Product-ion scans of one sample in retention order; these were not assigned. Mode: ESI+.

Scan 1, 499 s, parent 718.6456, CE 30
[89.0601 / 46; 266.3288 / 27; 295.8356 / 26; 352.9273 / 25; 384.3263 / 100; 386.0467 / 24; 391.3377 / 24; 401.3542 / 24; 560.8984 / 32; 678.0485 / 26]

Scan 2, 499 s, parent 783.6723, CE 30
[83.0608 / 100; 235.8518 / 8; 384.3246 / 21; 391.7576 / 9; 399.7485 / 8; 430.1989 / 8; 434.0396 / 10; 488.3740 / 9; 699.6191 / 12; 700.6946 / 9; 754.8566 / 9]

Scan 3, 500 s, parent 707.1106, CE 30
[72.8963 / 16; 119.8785 / 19; 148.9765 / 15; 212.8378 / 33; 212.8507 / 100; 251.0002 / 17; 271.9245 / 19; 326.2370 / 17; 338.1487 / 18; 442.4328 / 18; 477.1080 / 18; 613.3141 / 21]

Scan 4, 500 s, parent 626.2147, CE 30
[73.0473 / 54; 91.0577 / 56; 91.9136 / 5; 114.0736 / 9; 125.8705 / 6; 149.0447 / 14; 167.0553 / 8; 223.0632 / 49; 225.0425 / 19; 266.9997 / 7; 268.9776 / 6; 277.7876 / 6; 281.0513 / 12; 285.0090 / 74; 299.0615 / 69; 355.0690 / 100; 359.0277 / 45; 372.4571 / 6; 454.9978 / 6; 509.9782 / 6; 601.8712 / 7; 617.1968 / 7]

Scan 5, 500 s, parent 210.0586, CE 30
[50.9743 / 13; 59.0498 / 12; 64.0791 / 12; 127.8985 / 12; 146.1145 / 12; 168.0764 / 100; 193.8981 / 13]

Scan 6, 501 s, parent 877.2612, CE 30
[61.9585 / 78; 114.9266 / 77; 125.9288 / 63; 189.0533 / 72; 189.9403 / 70; 280.8829 / 84; 489.3404 / 86; 603.7869 / 100; 638.7444 / 76; 780.4592 / 87]

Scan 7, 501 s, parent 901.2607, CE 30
[64.0439 / 41; 69.0453 / 44; 75.0266 / 100; 83.0608 / 66; 88.9185 / 36; 93.0369 / 72; 112.8628 / 34; 285.0089 / 84; 527.5643 / 36; 600.6334 / 48; 700.4026 / 62]

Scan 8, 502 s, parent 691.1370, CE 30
[73.0473 / 98; 74.0468 / 17; 75.0441 / 20; 91.0578 / 100; 145.1523 / 15; 167.0549 / 26; 205.0042 / 17; 223.0632 / 91; 224.0633 / 71; 225.0602 / 84; 226.0604 / 29; 227.0397 / 40; 283.0476 / 30; 286.0097 / 29; 287.0062 / 53; 288.0074 / 30; 289.0040 / 28; 299.0616 / 34; 300.0616 / 56; 301.0572 / 99; 302.0593 / 90; 356.0702 / 56; 357.0663 / 93; 358.0672 / 94; 359.0655 / 57; 360.0659 / 34; 362.0245 / 30; 392.3314 / 20; 414.4889 / 16; 570.1290 / 18; 691.1349 / 30]

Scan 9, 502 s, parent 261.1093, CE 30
[148.0481 / 2; 211.9959 / 21; 221.1734 / 2; 261.1093 / 100]

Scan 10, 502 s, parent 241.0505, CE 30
[64.0035 / 17; 91.9400 / 19; 177.0079 / 100; 195.0495 / 17; 241.0507 / 71]

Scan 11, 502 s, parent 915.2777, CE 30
[64.0500 / 9; 83.0608 / 100; 87.8953 / 8; 91.8922 / 10; 93.8847 / 8; 95.1002 / 9; 108.1439 / 8; 108.8834 / 9; 138.0658 / 8; 262.1528 / 13; 298.7940 / 10; 372.7158 / 10; 426.0139 / 9; 555.8513 / 10; 606.7286 / 11; 700.6906 / 15]

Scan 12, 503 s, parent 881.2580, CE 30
[73.1076 / 59; 243.8044 / 62; 299.8188 / 70; 514.8787 / 68; 518.7576 / 65; 677.1237 / 76; 700.6753 / 100; 714.0630 / 81; 743.3916 / 71]

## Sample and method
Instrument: Thermo Q Exactive HF-X Orbitrap
Preparation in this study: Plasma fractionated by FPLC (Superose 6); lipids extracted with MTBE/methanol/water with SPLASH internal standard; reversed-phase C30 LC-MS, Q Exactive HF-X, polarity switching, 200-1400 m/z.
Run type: pooled QC
Method: reversed phase C30, polarity switching
This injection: chromatography: Reversed phase; Thermo Accucore C30 (150 x 2.1 mm, 2.6 µm); sec fraction: QC Pool; material: Blood (plasma)
Project: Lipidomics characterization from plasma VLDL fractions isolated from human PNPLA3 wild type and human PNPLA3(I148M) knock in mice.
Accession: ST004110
